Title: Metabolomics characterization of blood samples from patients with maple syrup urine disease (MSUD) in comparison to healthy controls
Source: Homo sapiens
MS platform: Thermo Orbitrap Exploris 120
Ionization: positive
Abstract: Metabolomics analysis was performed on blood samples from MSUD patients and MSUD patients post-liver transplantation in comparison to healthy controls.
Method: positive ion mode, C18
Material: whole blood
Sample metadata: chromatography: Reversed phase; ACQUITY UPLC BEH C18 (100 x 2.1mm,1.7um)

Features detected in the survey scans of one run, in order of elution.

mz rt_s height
566.049 267 9.8e5
745.712 267 2.1e6
677.780 267 1.1e6
224.074 267 1.0e6
566.174 267 8.5e5
88.112 268 7.7e6
790.576 268 9.7e5
102.092 269 1.4e7
82.014 269 1.1e7
132.102 269 7.3e6
74.033 269 2.6e6
144.069 269 2.1e6
103.561 270 1.4e7
646.770 270 1.2e6
579.304 270 7.8e5
256.263 270 2.1e6
566.299 270 9.3e5
790.742 270 7.9e5
118.035 271 1.4e6
114.074 271 8.6e6
186.149 271 2.4e6
88.112 272 7.6e6
592.807 272 1.2e6
565.798 272 1.1e6
677.350 272 8.7e5
103.112 272 8.5e6
132.102 272 8.1e6
280.263 273 3.3e6
792.410 273 1.1e6
238.107 273 1.1e6
94.065 273 1.1e6
566.427 274 2.8e6
114.074 275 8.1e6
88.076 275 6.8e6
84.096 275 2.1e6
790.074 275 1.0e6
84.067 275 2.3e6
677.494 275 1.2e6
132.102 276 7.8e6
140.055 276 2.7e6
88.112 277 7.7e6
283.282 277 3.6e6
74.033 277 3.4e6
81.070 277 3.1e6
439.716 277 2.2e6
94.065 277 1.3e6
565.923 278 8.7e5
689.365 278 8.2e5
300.803 278 1.2e6
102.092 279 1.2e7
103.112 279 8.1e6
84.067 279 2.5e6
754.563 279 8.1e5
309.126 280 7.8e6
83.536 280 1.3e7
83.086 280 6.2e6
74.033 280 3.8e6
679.209 280 1.0e6
88.112 280 8.6e6
508.024 281 1.1e6
194.117 281 1.1e6
100.025 281 1.2e7
132.102 281 8.1e6
84.095 281 2.4e6
102.092 282 1.1e7
353.116 282 2.5e6
114.074 283 9.5e6
339.237 283 4.4e6
734.130 283 8.4e5
377.193 284 8.4e5
193.654 284 1.2e6
82.014 285 1.2e7
181.107 285 8.0e5
356.263 286 5.5e6
291.160 286 1.6e6
559.344 286 3.2e6
94.065 286 1.3e6
542.289 286 1.1e6
291.661 286 1.1e6
507.773 286 9.8e5
733.930 286 8.8e5
340.241 287 9.3e5
204.105 287 8.3e6
92.043 287 9.9e5
165.061 287 9.4e5
167.089 287 8.6e5
100.025 288 1.3e7
83.086 288 5.5e6
83.536 289 1.3e7
132.102 289 8.9e6
163.133 289 2.7e6
185.114 289 1.8e6
95.044 290 1.4e7
180.159 290 8.9e5
103.112 290 8.2e6
114.073 290 8.0e6
83.086 291 5.7e6
303.173 291 4.4e6
100.025 291 1.2e7
102.092 292 1.3e7
